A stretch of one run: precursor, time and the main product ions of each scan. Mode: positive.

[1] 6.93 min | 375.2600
375.255	100
171.081	14
254.197	12
169.005	9
161.136	8
206.146	8
176.927	8
327.183	8
199.134	8
98.009	6
304.179	6
330.271	6
249.193	6
250.100	6
360.230	6
105.073	6
124.999	6
183.109	6

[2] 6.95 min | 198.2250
138.953	100
158.966	17
103.060	11
156.968	11
158.091	8
168.085	7
157.960	7
132.082	7
72.942	6
78.992	6
105.069	6
153.074	6
93.064	6
129.082	6
157.088	6
141.074	5
143.078	5
156.957	5

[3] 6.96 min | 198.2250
138.955	100
139.951	21
74.946	13
91.057	12
156.956	12
121.945	8
156.968	7
183.106	7
122.942	6
141.077	6
157.091	6
157.966	5
132.078	5
143.077	5
193.087	5
110.047	5
96.969	5
124.069	5

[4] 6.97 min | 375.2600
375.256	100
111.038	7
194.111	5
144.089	4
198.128	4
184.106	4
289.147	4
342.935	4
127.042	3
283.027	3
242.164	3
274.858	3
284.079	3
171.081	3
319.199	3
162.099	3
175.135	2
200.139	2

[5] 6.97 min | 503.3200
503.318	100
389.251	69
174.126	31
459.335	20
336.146	10
119.090	9
345.231	9
460.352	9
391.253	8
89.067	8
201.093	8
122.109	7
74.054	6
125.094	6
146.096	6
398.845	6
241.066	6
390.260	6

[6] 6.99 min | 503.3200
503.323	100
389.254	55
174.133	19
500.048	8
485.315	6
460.329	6
426.812	6
145.092	5
132.082	5
201.097	4
181.058	4
390.055	4
279.190	4
165.062	3
304.064	3

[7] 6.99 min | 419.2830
419.285	100
91.056	12
142.063	7
155.075	3
83.013	3
293.117	3
376.322	2
88.080	2
174.133	2
192.079	2
293.157	2
147.121	2
88.026	2
239.184	1
404.270	1
112.056	1
216.104	1
149.088	1

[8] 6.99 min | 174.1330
144.084	100
130.069	51
158.101	46
117.061	38
91.058	36
115.056	26
118.068	24
143.077	20
132.084	17
145.090	16
131.076	14
106.068	12
77.043	11
159.103	10
127.057	8
128.062	6
116.065	5
146.097	4

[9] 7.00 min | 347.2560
174.132	100
132.085	29
158.101	14
175.135	13
144.084	12
159.107	10
145.092	8
118.069	8
317.208	7
347.255	7
117.061	4

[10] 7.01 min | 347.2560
174.132	100
132.085	31
158.101	13
144.085	13
175.135	11
347.256	11
159.108	10
317.207	10
118.069	10
145.093	7
117.061	5

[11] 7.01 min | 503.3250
503.325	100
389.248	55
174.135	48
132.086	20
175.141	10
459.340	8
390.253	7
145.098	5
442.202	4
88.025	4
243.045	3
391.155	3
241.087	3
498.801	3
158.102	3
441.313	3
390.281	3
283.143	3

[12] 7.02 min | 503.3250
174.132	100
503.318	86
389.249	36
459.323	19
175.136	7
159.110	6
118.070	6
132.083	5
390.245	5
158.103	5
485.309	5
291.199	4
160.106	4

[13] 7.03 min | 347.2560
174.133	100
132.085	34
158.101	15
144.085	14
175.136	13
159.108	13
347.256	11
317.208	10
118.069	8
145.092	8

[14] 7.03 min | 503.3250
174.130	100
503.329	13
175.141	10
389.253	10
132.085	10
159.100	6
485.315	6
441.324	5
131.095	4

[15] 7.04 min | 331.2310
301.179	100
158.100	36
315.188	28
302.176	20
157.094	11
187.143	11
260.136	10
171.109	10
317.220	9
316.199	8
211.876	8
242.117	7
162.106	6
268.273	5
274.157	5
241.282	5
91.055	5
119.090	5

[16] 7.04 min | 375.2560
375.260	100
249.113	13
333.140	12
224.147	9
88.024	8
127.046	8
242.171	7
91.060	7
67.063	5
147.121	5
342.209	5
173.113	5
130.062	5
145.107	4
248.105	4
251.033	4
278.869	4
318.860	4

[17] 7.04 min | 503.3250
174.131	100
175.138	22
132.084	11
390.245	7
389.240	7
146.098	6
158.103	5
145.089	5
159.108	4

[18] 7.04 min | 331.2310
301.177	100
158.098	69
316.193	43
331.234	36
315.189	31
302.176	26
160.103	19
173.108	18
118.071	18
317.207	15
172.111	14
157.089	12
299.161	11
260.134	9
171.107	9
287.163	9
201.094	8
249.869	8

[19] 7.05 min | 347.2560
174.132	100
132.084	33
158.100	16
175.136	13
144.085	13
159.107	11
347.255	11
317.208	11
118.069	10
145.092	9
134.101	4
117.062	4

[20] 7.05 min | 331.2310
301.177	100
302.176	43
158.099	37
171.107	26
316.195	22
300.169	18
315.194	17
160.086	14
95.088	13
149.913	12
132.086	12
91.054	10
171.117	10
208.113	10
122.072	9
105.079	9
317.221	9
79.058	8

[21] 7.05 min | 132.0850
117.060	100
89.043	41
90.050	39
130.067	25
105.072	15
118.070	13
115.058	11
77.040	9
98.961	8
91.052	7
103.135	7
91.061	7
119.075	7
103.064	6
79.057	6
118.063	5
116.059	4

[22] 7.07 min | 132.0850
117.061	100
90.049	74
89.043	43
77.042	26
132.087	26
91.055	21
130.070	18
103.059	15
118.062	12
115.056	7
100.967	6
93.056	6
119.040	5
130.036	4

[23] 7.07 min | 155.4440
115.057	100
143.076	66
117.064	29
128.065	24
142.068	23
116.067	20
116.053	18
114.050	13
89.043	12
144.083	9
91.056	9
127.059	9
118.058	9
128.050	8
141.067	7
141.057	4

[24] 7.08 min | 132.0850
117.060	100
89.043	44
90.049	34
130.067	20
117.949	15
105.072	14
103.056	9
78.044	9
106.068	9
91.053	9
93.063	8
77.043	7
100.956	7
115.057	7
132.085	6
90.059	6
118.067	6

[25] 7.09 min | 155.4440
143.077	100
115.059	66
91.059	42
89.043	42
128.066	30
142.077	26
127.057	16
130.065	14
116.054	12
117.061	10
140.053	7
142.065	7
128.049	5
90.050	4
117.068	4
144.084	4
129.069	4
131.094	4

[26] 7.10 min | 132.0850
117.059	100
115.057	25
90.052	23
130.069	22
118.065	20
132.085	15
89.042	15
103.057	12
77.044	10
98.967	10
91.054	8
92.030	5
116.979	5
78.046	5
63.029	5
89.049	5
104.061	4
69.996	4

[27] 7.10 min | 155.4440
115.058	100
143.080	78
116.057	23
142.073	22
91.056	20
144.083	18
128.068	17
129.073	16
130.071	16
142.083	13
140.054	12
104.052	10
141.062	10
117.062	10
89.041	8
142.064	8
127.052	8
118.064	7

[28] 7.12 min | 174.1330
144.084	100
130.068	51
117.061	46
158.100	41
91.058	23
118.066	20
143.076	20
132.084	19
131.075	14
115.057	13
145.090	11
159.107	10
127.058	9
105.072	7
141.074	7
106.070	7
103.056	6
89.042	6

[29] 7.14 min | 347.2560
174.132	100
132.085	26
158.100	10
144.085	8
347.255	8
317.207	8
118.069	8
145.092	7
159.107	6
175.134	6
117.061	4

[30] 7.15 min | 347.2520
174.132	100
132.085	25
158.100	12
144.085	11
175.136	10
347.252	7
159.106	7
118.068	7
317.210	6
145.090	5

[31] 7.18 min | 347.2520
174.132	100
132.084	27
144.084	19
158.100	16
159.110	15
347.256	11
175.136	9
145.090	8
118.070	7
117.060	5
134.100	5
130.068	5
135.096	4
146.097	4
317.206	4

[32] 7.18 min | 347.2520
174.132	100
132.084	29
158.098	16
159.109	14
144.086	12
175.134	11
118.066	10
317.202	6
145.090	6
134.100	5
91.057	4

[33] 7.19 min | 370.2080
149.027	100
238.055	26
212.075	16
240.071	15
121.031	11
150.030	8
211.068	7
239.059	4
250.094	4

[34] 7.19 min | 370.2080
149.027	100
238.055	20
240.071	16
212.075	15
121.033	8
150.031	7
211.068	6

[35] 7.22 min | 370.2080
149.027	100
238.056	20
212.075	17
240.071	13
121.032	10
211.069	9
150.030	8
239.061	5

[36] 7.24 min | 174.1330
144.084	100
130.069	55
158.101	54
117.062	47
91.057	35
145.090	27
143.076	27
115.058	25
132.083	23
159.105	18
118.068	17
106.067	13
128.055	9
131.074	8
119.075	7
131.084	7
116.065	6
142.075	6

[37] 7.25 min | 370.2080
149.027	100
238.053	39
212.074	21
240.071	14
121.033	11
150.031	9
239.056	8
210.057	6
211.061	5
250.093	5
182.057	4
268.108	4
93.037	4

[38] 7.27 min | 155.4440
115.058	100
143.076	57
127.056	28
116.062	27
142.068	18
141.074	15
129.076	14
91.060	14
128.064	13
114.044	10
89.042	9
129.059	8
117.065	7
131.095	7
77.043	7
144.074	6
131.039	6
124.054	6

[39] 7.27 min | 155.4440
115.058	100
143.076	79
142.070	38
127.058	26
141.073	22
91.058	21
126.050	13
116.060	12
129.071	10
144.086	9
56.047	9
89.042	9
131.069	8
102.045	5
92.063	4

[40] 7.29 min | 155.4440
115.057	100
143.078	78
127.058	34
141.073	22
91.058	20
116.065	17
144.085	16
130.068	15
129.076	13
142.066	12
128.065	11
89.035	10
117.059	8
141.083	7
140.057	7
102.047	7
90.051	6
117.078	5

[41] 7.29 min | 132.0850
117.061	100
89.040	48
90.050	36
103.057	28
130.070	24
77.043	19
79.059	18
93.060	10
100.960	10
92.053	9
119.075	7
118.065	7
77.054	7
103.065	6
115.054	6
132.083	5
84.003	5
115.969	5

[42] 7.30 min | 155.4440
115.058	100
143.076	86
91.058	22
116.063	20
128.067	20
127.058	17
92.064	14
144.084	14
89.039	12
142.067	10
117.060	10
130.069	9
129.070	8
114.048	6
118.068	5
106.069	5
141.063	5
141.077	4

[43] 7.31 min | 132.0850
117.060	100
89.042	36
130.069	23
90.049	22
77.041	16
92.058	11
105.072	11
91.056	11
132.084	9
118.067	7
92.029	5
114.047	5
115.055	5
116.056	5

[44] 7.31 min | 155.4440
115.057	100
143.077	65
142.068	25
144.085	20
116.062	20
91.056	16
89.046	13
127.057	13
141.073	12
129.071	10
125.038	8
140.051	8
102.054	7
92.063	7
117.061	6
128.065	5
77.044	5
128.048	5

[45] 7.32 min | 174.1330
144.084	100
130.068	50
117.061	49
158.100	38
118.068	21
91.057	20
143.077	19
132.084	18
115.058	17
145.090	14
131.074	12
159.105	11
127.058	9
106.069	8
103.056	5
128.064	5

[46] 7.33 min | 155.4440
115.057	100
143.078	94
128.063	37
127.057	27
142.071	25
144.082	22
91.056	21
116.060	16
129.077	11
89.040	10
103.056	7
140.059	6
126.050	6
130.070	6
85.014	5
152.071	4
113.046	4

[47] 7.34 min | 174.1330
144.085	100
130.069	57
158.100	50
117.061	48
91.058	27
143.077	25
118.068	23
145.090	19
115.058	18
132.085	17
127.057	12
131.074	10
159.106	10
128.059	8
106.070	8
103.057	7
174.131	4

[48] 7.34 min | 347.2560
174.132	100
132.084	30
158.100	12
144.084	12
175.135	11
347.255	11
159.108	10
317.208	9
145.092	8
118.069	8

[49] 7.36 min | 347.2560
174.132	100
132.085	28
158.100	12
175.137	10
144.084	9
347.256	9
159.107	8
317.208	8
118.068	7
145.093	6

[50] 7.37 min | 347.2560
174.132	100
132.084	30
144.085	11
158.100	11
159.107	9
347.255	9
317.208	8
175.137	8
118.068	7
145.092	7

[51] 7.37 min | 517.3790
517.379	100
174.132	48
132.084	5

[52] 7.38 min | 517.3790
517.378	100
174.132	24
132.086	2

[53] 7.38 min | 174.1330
144.084	100
130.069	55
117.061	54
91.058	31
158.100	30
143.078	26
132.083	23
145.091	23
118.068	16
106.068	13
115.057	12
159.107	9
77.042	9
131.073	9
105.073	8
127.056	8
116.059	6
90.050	6

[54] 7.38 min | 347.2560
174.133	100
132.084	30
158.101	11
347.255	10
175.135	9
144.085	7
159.108	6
145.092	6
317.207	6
118.067	5
146.101	4

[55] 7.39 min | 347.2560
174.132	100
132.084	21
158.101	12
144.085	11
347.254	10
317.206	10
175.136	10
159.107	9
145.092	9
118.068	8

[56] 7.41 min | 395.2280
395.228	100
135.014	11
303.164	5
95.087	4
97.069	3
343.889	3
280.192	3
142.050	2
304.168	2
116.057	2
86.098	2
204.055	2
100.088	2
191.107	2
318.865	2
377.193	2
180.178	2
266.013	2

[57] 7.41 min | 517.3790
517.379	100
174.132	14
132.083	2

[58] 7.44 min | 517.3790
517.380	100
174.132	18

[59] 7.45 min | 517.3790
517.380	100
174.132	23
132.086	2
430.076	2
362.031	1

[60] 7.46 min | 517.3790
517.380	100
174.132	35
132.088	4
430.084	2
245.188	2
144.085	1

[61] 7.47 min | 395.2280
395.227	100
184.075	17
177.131	12
191.110	9
194.149	8
105.072	5
175.075	4
87.109	4
109.113	4
135.902	3
122.077	3
88.024	3
140.110	3
151.945	3
133.090	3
147.118	3
117.972	3
137.100	3

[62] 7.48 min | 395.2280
395.227	100
191.108	53
177.134	28
147.043	22
178.147	13
125.002	11
81.069	10
157.107	9
236.244	9
116.057	9
91.060	9
349.061	7
184.072	7
264.268	6
272.190	6
318.875	6
174.128	5
195.015	5

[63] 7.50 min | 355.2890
116.057	100
88.025	69
191.112	13
355.287	8
177.133	7
175.081	6
121.066	5

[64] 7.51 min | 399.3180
399.318	100
135.898	13
159.113	5
184.080	4
293.031	4
174.137	4
388.285	4
228.964	3
183.000	3
282.292	3
297.303	3
95.085	3
387.291	3
300.952	2
316.927	2
95.038	2
91.053	2
135.119	2

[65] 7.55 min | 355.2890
116.057	100
88.025	73
355.291	12

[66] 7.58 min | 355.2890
116.056	100
88.024	88
355.290	8
161.135	7
135.976	6
93.067	6
116.132	6
99.066	5
134.011	5

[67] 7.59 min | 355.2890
116.055	100
88.025	54
355.287	21
191.105	15
99.068	12
97.049	9
59.990	6
148.032	6
249.141	5
290.199	4

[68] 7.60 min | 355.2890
116.056	100
88.025	72
355.285	15
81.069	6
174.096	6
93.070	6
97.064	5
298.312	5
99.067	4
211.960	4

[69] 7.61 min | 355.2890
116.056	100
88.025	61
355.286	22
134.008	8
148.064	8
177.984	6
119.088	5
99.065	5
69.072	5
97.052	5
121.067	5
296.224	5
85.053	4
198.202	4
174.133	4

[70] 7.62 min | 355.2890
116.056	100
88.025	56
355.294	26
109.065	11
61.015	8
69.070	8
210.948	6
107.088	6
99.062	5
282.103	5
77.043	5

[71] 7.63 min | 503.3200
503.323	100
389.252	49
122.066	11
221.155	10
381.129	10
331.222	6
459.333	6
485.317	6
390.257	5
165.054	5
441.326	4
105.073	4
222.259	4
116.054	4
292.206	3
209.129	3
345.204	3
117.073	3

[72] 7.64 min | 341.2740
341.269	100
105.072	17
128.064	10
283.137	7
118.080	7
131.092	7
183.174	7
135.086	6
165.062	6
92.055	5
187.119	5
223.139	5
143.056	5
82.958	5
228.117	5
287.039	5
120.087	5
133.104	5

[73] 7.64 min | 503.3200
503.322	100
389.253	36
459.329	10
390.253	8
485.313	5
442.325	5
165.057	3
441.312	3
213.173	3
361.283	3
460.330	3
390.316	3
175.074	2
486.312	2
391.252	2
309.188	2
474.546	2
315.175	2

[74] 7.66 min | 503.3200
503.323	100
389.250	65
390.256	14
459.324	9
165.059	6
441.321	6
221.159	5
116.055	4
361.256	3

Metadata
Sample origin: Bacillus velezensis
Acquired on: Xevo G2 Q-Tof
Preparation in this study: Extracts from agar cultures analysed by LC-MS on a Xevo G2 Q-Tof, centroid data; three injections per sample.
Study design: Bacillus velezensis was grown alone and in co-culture with the pathogens Burkholderia glumae, Gaeumannomyces graminis and Rhizoctonia solani on LB or PDA. Extracts from monocultures, co-culture zones and interaction zones were compared with medium blanks to study metabolites produced during antagonism.
Treatment: monoculture (no co-culture partner)
Medium: PDA
Title: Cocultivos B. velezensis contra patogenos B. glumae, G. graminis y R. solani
